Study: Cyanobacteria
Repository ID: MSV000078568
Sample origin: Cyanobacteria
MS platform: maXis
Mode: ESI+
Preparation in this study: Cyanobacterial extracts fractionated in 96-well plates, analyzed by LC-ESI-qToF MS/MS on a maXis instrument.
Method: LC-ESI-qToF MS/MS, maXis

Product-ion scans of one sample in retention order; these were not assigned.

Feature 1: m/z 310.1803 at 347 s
strong (>30%): 310.181
medium (5-30%): 123.116 154.992 168.133 175.152 192.099 209.141 264.132 298.188 308.272

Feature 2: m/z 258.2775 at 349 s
strong (>30%): 258.279
medium (5-30%): 126.865 133.100 140.143 164.089 166.093 171.028 178.989 182.106 256.301

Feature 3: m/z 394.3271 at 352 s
strong (>30%): 394.328
medium (5-30%): 86.895 137.099 157.098 180.080 306.144 317.046 317.208 391.201 392.308

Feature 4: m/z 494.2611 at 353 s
strong (>30%): 492.266 494.264
medium (5-30%): 219.121 288.930 335.008 369.848 449.162 460.246 471.254 491.293

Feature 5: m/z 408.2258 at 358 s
strong (>30%): 408.226
medium (5-30%): 226.221 267.760 311.741 319.156 343.216 374.777 405.259 405.303 406.263

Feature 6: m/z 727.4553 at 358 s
strong (>30%): 727.459
medium (5-30%): 172.060 177.132 237.085 243.179 463.280 574.715 587.423 614.464 710.571

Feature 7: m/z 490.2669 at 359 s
strong (>30%): 490.271
weak (<5%): 254.106 288.926 367.219 383.155 391.898 401.175 406.173 425.909 428.255

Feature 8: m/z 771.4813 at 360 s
strong (>30%): 771.483
medium (5-30%): 221.129 351.092 371.176 451.813 582.789 585.790 601.369 689.051 711.066

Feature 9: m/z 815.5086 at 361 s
strong (>30%): 815.511
medium (5-30%): 195.093 349.197 442.216 512.225 543.279 728.118 731.435 748.738 750.193

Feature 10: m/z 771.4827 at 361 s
strong (>30%): 771.487
medium (5-30%): 226.953 257.138 355.150 390.269 526.845 662.815 708.575 736.463
weak (<5%): 282.168

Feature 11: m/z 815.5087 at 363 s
strong (>30%): 815.512
medium (5-30%): 179.108 284.100 339.154 476.242 693.875 757.360
weak (<5%): 339.194 371.866 500.313

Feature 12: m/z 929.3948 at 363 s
strong (>30%): 653.272 929.401
medium (5-30%): 281.103 309.129 395.166 471.189 481.209 567.237 643.270 729.291

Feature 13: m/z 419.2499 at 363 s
strong (>30%): 419.250
medium (5-30%): 199.130 246.827 293.140 318.226 319.203 376.973 386.268 417.208 417.258

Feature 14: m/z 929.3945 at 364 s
strong (>30%): 929.399
medium (5-30%): 226.944 299.118 367.140 395.176 453.191 481.203 557.217 653.283 739.291

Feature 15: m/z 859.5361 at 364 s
strong (>30%): 859.538
medium (5-30%): 156.138 249.118 509.256 659.794 779.693 814.159 816.307 831.840 857.382

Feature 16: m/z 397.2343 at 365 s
strong (>30%): 397.234
medium (5-30%): 124.125 206.116 214.141 237.139 360.321 372.734 394.224 395.222 395.275

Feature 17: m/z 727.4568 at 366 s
strong (>30%): 727.460
weak (<5%): 340.192 343.143 437.252 579.809 610.299 635.334 641.343 667.267 725.418

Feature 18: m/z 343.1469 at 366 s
strong (>30%): 343.148
weak (<5%): 102.008 144.102 224.160 253.193 271.841 301.139 301.217 302.139 311.085

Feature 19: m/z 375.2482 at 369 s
strong (>30%): 375.250
medium (5-30%): 117.101 172.115 217.929 246.117 280.306 284.104 294.174 373.235 373.319

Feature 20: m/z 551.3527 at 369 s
strong (>30%): 551.356
medium (5-30%): 148.047 171.062 199.095 241.185 244.131 267.110 477.799 479.268 549.263

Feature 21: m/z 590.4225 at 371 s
strong (>30%): 192.237 240.181 301.141 353.101 399.169 448.266 509.274 556.339 567.549 590.417

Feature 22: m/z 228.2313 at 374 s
strong (>30%): 228.233
medium (5-30%): 89.939 109.103 111.081 118.943 147.082 175.149 204.117 215.132 217.054

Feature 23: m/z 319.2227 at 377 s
strong (>30%): 319.224
medium (5-30%): 183.077 220.939 276.060 317.206
weak (<5%): 150.125 216.884 221.155 257.901 259.024

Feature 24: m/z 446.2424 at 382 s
strong (>30%): 446.245
weak (<5%): 375.252

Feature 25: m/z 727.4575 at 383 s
strong (>30%): 375.250 727.460
medium (5-30%): 376.252 377.255 725.447
weak (<5%): 237.037 288.163 309.290 554.122 613.364

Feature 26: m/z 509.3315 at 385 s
strong (>30%): 506.279 507.330
medium (5-30%): 383.203 509.328
weak (<5%): 136.090 171.060 192.100 381.191 421.215 422.220

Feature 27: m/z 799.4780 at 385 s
strong (>30%): 446.243 447.248 448.241
medium (5-30%): 189.050 253.041 294.724 375.253 389.047 449.244 799.482

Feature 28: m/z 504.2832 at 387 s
strong (>30%): 504.286
weak (<5%): 359.208 421.214

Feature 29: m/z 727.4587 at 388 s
strong (>30%): 375.251
medium (5-30%): 376.255 377.257 612.355 725.437 727.454
weak (<5%): 289.093 341.229 419.212 613.365

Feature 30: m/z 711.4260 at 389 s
strong (>30%): 711.427
medium (5-30%): 133.088 145.098 243.099 285.131 317.180 375.251 643.689 667.362 707.769

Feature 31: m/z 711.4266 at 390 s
strong (>30%): 711.430
medium (5-30%): 283.175 375.253 381.352 465.730 645.897
weak (<5%): 239.063 318.201 445.259 537.745

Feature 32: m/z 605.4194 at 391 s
strong (>30%): 605.422
medium (5-30%): 150.061 165.089 226.985 257.304 267.995 272.885 375.249 376.258 591.168

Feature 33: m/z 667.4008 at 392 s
strong (>30%): 667.401
medium (5-30%): 172.928 197.130 227.123 329.251 354.224 375.247 376.257 584.148 650.452

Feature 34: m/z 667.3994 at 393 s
strong (>30%): 667.403
medium (5-30%): 375.248
weak (<5%): 275.227 310.188 315.202 369.162 436.854 467.226 562.624 580.274

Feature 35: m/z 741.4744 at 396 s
strong (>30%): 741.477
medium (5-30%): 144.098 200.112 357.235 375.248 387.247 391.228 460.860 580.250 738.357

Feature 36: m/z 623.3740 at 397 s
strong (>30%): 623.380
medium (5-30%): 270.318 619.880
weak (<5%): 127.148 158.969 168.963 197.077 200.092 327.236 500.257

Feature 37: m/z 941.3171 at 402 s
strong (>30%): 941.322
weak (<5%): 158.976 193.052 235.144 277.111 375.252 558.188 603.190 652.789 859.434

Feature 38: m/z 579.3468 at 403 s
strong (>30%): 579.347
medium (5-30%): 576.398
weak (<5%): 119.069 242.931 259.187 271.145 327.236 460.180 551.052 577.340

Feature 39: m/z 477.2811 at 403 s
strong (>30%): 477.286
medium (5-30%): 92.873 107.086 143.082 184.075 207.165 355.131 373.126 404.650 475.773

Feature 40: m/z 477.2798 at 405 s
strong (>30%): 477.282
medium (5-30%): 197.242 216.065 365.207 390.831 405.223 474.346 475.309
weak (<5%): 155.030 206.808

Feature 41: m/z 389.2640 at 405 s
strong (>30%): 389.264
medium (5-30%): 149.024 171.140 237.126 237.913 265.113 276.103 326.275 353.037 387.298

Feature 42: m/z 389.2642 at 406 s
strong (>30%): 389.267
medium (5-30%): 149.031 237.132 315.168
weak (<5%): 145.110 261.203 343.183 372.919 384.023 387.254

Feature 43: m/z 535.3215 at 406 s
strong (>30%): 535.322
medium (5-30%): 169.045 271.145 289.990 317.768 350.850 504.426 526.999 533.248 533.332

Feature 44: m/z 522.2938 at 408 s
strong (>30%): 522.294
medium (5-30%): 442.293 486.321
weak (<5%): 207.174 414.293 415.297 443.293 450.269 519.831 520.267

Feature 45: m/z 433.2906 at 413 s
strong (>30%): 433.291
medium (5-30%): 135.058 139.037 226.950 431.283
weak (<5%): 325.660 378.221 419.169 424.171 431.722

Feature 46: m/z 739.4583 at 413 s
strong (>30%): 739.458
medium (5-30%): 226.954 234.108 354.140 375.274 529.326 626.372 627.373 668.269 670.849

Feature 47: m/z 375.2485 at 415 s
strong (>30%): 375.252
medium (5-30%): 135.116 144.088 172.113 226.898 248.159 300.167 372.291 373.288
weak (<5%): 109.100

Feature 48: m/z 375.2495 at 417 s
strong (>30%): 375.250
medium (5-30%): 172.116 175.112 248.158
weak (<5%): 156.144 215.153 229.119 346.228 349.863 367.192

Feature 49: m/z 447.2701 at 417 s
strong (>30%): 447.274
medium (5-30%): 184.064 251.240 444.363
weak (<5%): 197.068 270.088 341.155 361.165 379.431 445.261

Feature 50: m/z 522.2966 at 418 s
strong (>30%): 234.098 269.951 297.186 317.999 338.861 368.199 414.296 452.287 520.387 522.290

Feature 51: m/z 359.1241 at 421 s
strong (>30%): 359.128
medium (5-30%): 116.054 149.023 172.111 177.180 199.171 211.164 220.935 244.112 356.296

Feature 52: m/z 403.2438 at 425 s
strong (>30%): 403.245
medium (5-30%): 321.238 387.266 399.105 401.280
weak (<5%): 169.040 317.371 322.200 342.424 399.737

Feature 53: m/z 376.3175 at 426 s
strong (>30%): 376.319
medium (5-30%): 145.946 195.128 219.106 250.839 293.243 300.816 321.112 355.225 367.161

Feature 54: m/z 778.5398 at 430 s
strong (>30%): 376.318 425.213
medium (5-30%): 226.953 251.116 281.112 359.008 377.319 422.980 426.212 427.218

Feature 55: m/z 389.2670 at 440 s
strong (>30%): 192.133 221.174 236.163 238.177 250.178 290.208 374.301
medium (5-30%): 164.102 178.119 389.265

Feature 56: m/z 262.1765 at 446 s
strong (>30%): 262.177
medium (5-30%): 175.114 179.962 190.893 190.978 200.928 219.167 220.927 236.161 252.130

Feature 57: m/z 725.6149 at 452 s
strong (>30%): 374.301 375.306
medium (5-30%): 128.931 159.974 281.099 335.196 405.127 414.283 509.247 722.472

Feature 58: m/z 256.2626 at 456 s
strong (>30%): 256.264
weak (<5%): 97.101 127.053 155.165 183.123 189.028 204.121 215.106 237.193 246.124

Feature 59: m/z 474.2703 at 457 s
strong (>30%): 474.274
medium (5-30%): 209.130 219.101 238.119 337.138 348.899 362.357 366.193 458.773 472.350

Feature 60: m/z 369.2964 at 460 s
strong (>30%): 369.297
medium (5-30%): 327.231
weak (<5%): 104.070 278.762 319.951 328.217 341.920 350.134 353.333 353.969

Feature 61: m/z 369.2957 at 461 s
strong (>30%): 369.298
medium (5-30%): 327.233 367.235
weak (<5%): 197.021 276.874 283.078 309.154 326.217 344.223 355.232

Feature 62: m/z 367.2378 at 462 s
strong (>30%): 367.239
medium (5-30%): 325.217
weak (<5%): 116.056 156.146 201.997 226.754 336.254 343.692 359.733 365.124

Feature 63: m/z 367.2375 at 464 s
strong (>30%): 367.239
medium (5-30%): 365.144 365.191
weak (<5%): 99.045 172.115 177.114 256.265 267.238 298.172 344.228

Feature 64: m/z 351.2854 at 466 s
strong (>30%): 351.289
medium (5-30%): 199.111 226.180 227.127 241.068 313.292 335.299 336.343 349.241 349.277

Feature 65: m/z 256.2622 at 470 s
strong (>30%): 256.263
medium (5-30%): 103.064 111.083 140.018 142.050 163.157 211.123 220.135 222.121 222.234

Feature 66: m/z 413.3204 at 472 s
strong (>30%): 413.323
medium (5-30%): 225.163 313.205 331.211 369.235 376.314 387.247 393.268 395.246 411.340

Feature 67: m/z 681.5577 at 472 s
strong (>30%): 351.286 353.266
medium (5-30%): 226.954 239.106 338.862 352.292 354.264 355.188 375.289 430.930

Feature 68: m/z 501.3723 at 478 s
strong (>30%): 501.375
medium (5-30%): 140.966 147.116 221.110 229.182 245.955 294.934 397.210 405.229 499.340

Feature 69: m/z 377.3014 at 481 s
strong (>30%): 377.304
medium (5-30%): 325.015 375.259 375.305
weak (<5%): 173.098 193.191 251.049 255.195 308.913 374.303

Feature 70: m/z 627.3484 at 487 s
strong (>30%): 627.352
medium (5-30%): 158.067 226.954 285.090 320.228 325.269 331.240 508.206 538.257 625.268

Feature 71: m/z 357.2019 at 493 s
strong (>30%): 357.203
medium (5-30%): 220.934 288.921 315.155 319.300 355.172
weak (<5%): 89.920 195.165 265.262 355.278

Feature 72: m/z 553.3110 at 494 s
strong (>30%): 553.312
medium (5-30%): 196.167 221.223 300.926 332.948 376.324 439.269 440.254 442.177 532.726

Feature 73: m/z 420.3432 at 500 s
strong (>30%): 249.205 250.207 420.343
medium (5-30%): 153.057 216.921 220.165 278.206 290.211 402.330 404.350

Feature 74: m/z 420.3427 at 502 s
strong (>30%): 290.208 420.344
medium (5-30%): 216.922 249.207 250.212 278.210 279.217 291.215 318.232 402.332

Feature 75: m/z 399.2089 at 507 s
strong (>30%): 399.212
medium (5-30%): 147.119 279.191 287.188 334.196 341.214 353.876 357.206 359.197 380.371

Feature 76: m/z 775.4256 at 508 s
strong (>30%): 399.212
medium (5-30%): 400.214 401.208
weak (<5%): 402.211 775.425

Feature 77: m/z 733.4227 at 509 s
strong (>30%): 399.212
medium (5-30%): 400.214 401.207
weak (<5%): 244.087 367.364 369.733 402.202 414.195 481.736 717.455

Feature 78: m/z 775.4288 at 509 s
strong (>30%): 399.212
medium (5-30%): 400.216 401.208
weak (<5%): 402.207

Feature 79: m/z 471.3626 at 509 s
strong (>30%): 471.365
medium (5-30%): 172.118 226.958 246.146 315.149 397.197 422.867 427.238 446.423 468.566

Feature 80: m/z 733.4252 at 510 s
strong (>30%): 399.209 400.216
medium (5-30%): 169.960 300.140 335.219 338.147 362.926 399.281 401.207 408.954

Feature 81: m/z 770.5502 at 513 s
strong (>30%): 226.948 270.243 436.336
medium (5-30%): 242.215 421.214 430.915 434.929 437.341 438.338 498.891

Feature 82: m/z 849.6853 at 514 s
strong (>30%): 436.339 437.341
medium (5-30%): 214.180 215.184 270.243 294.235 312.920 351.674 397.254 623.794

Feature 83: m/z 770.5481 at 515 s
strong (>30%): 436.341
medium (5-30%): 214.178 226.952 270.242 303.230 362.922 437.337 438.337 566.885 653.415

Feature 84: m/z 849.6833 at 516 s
strong (>30%): 214.179 436.340
medium (5-30%): 236.155 270.242 399.210 437.343 438.339
weak (<5%): 433.039 435.308 438.182

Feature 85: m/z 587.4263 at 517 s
strong (>30%): 587.430
medium (5-30%): 121.099 206.899 225.838 226.954 263.066 355.698 407.880 474.252 585.403

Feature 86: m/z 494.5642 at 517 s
strong (>30%): 494.568
medium (5-30%): 90.979 220.935 254.138 262.125 307.152 356.909 357.193 396.347 406.186

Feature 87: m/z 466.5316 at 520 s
strong (>30%): 466.535
medium (5-30%): 136.086 199.102 234.040 252.899 363.965 399.206 426.170 427.198 464.280

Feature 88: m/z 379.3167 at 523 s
strong (>30%): 379.319
medium (5-30%): 156.135 192.099 295.196 301.213 313.201 331.222 332.235 334.054 375.345

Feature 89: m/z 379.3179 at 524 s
strong (>30%): 379.318
medium (5-30%): 107.087 145.946 265.026 295.193 302.233 313.204 318.820 321.169 377.163

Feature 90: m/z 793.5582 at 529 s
strong (>30%): 793.565
medium (5-30%): 135.049 226.948 317.074 350.898 357.099 446.357 466.543 524.732 791.443

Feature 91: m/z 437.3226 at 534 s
strong (>30%): 437.322
medium (5-30%): 133.083 149.024 209.094 247.079 301.219 307.283 322.031 352.083 371.160

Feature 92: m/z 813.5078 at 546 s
strong (>30%): 813.508
medium (5-30%): 357.155 387.208 455.310
weak (<5%): 217.157 314.993 332.302 339.242 473.176 479.222

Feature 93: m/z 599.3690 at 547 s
strong (>30%): 599.373
medium (5-30%): 199.099 235.127 397.140 415.199 423.210 430.149 479.275 528.870 596.382

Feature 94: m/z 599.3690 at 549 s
strong (>30%): 599.374
medium (5-30%): 226.950 235.134 270.982 337.157 351.174 423.223 430.903 438.242 581.647

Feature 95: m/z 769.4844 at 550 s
strong (>30%): 769.484
medium (5-30%): 158.965 226.954 288.923 387.253 403.242 430.925 498.911 566.910 765.517

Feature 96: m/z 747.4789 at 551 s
strong (>30%): 385.238
medium (5-30%): 156.953 158.969 173.164 371.181 386.237 387.249 581.335 709.359 745.817

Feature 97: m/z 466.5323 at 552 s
strong (>30%): 466.535
medium (5-30%): 287.188 374.451 385.248
weak (<5%): 245.859 273.102 297.691 339.107 385.292 423.702

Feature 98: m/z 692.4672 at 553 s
strong (>30%): 385.236 692.473
medium (5-30%): 386.240
weak (<5%): 226.949 250.140 333.145 333.236 424.902 689.425 690.799

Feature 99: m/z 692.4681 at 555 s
strong (>30%): 385.235 692.470
medium (5-30%): 332.307 386.240 689.413 690.496
weak (<5%): 151.141 326.250 362.934 424.893

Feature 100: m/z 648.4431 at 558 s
strong (>30%): 648.443
medium (5-30%): 158.964 224.930 226.954 291.198 393.215 414.393 623.039 633.545 646.393
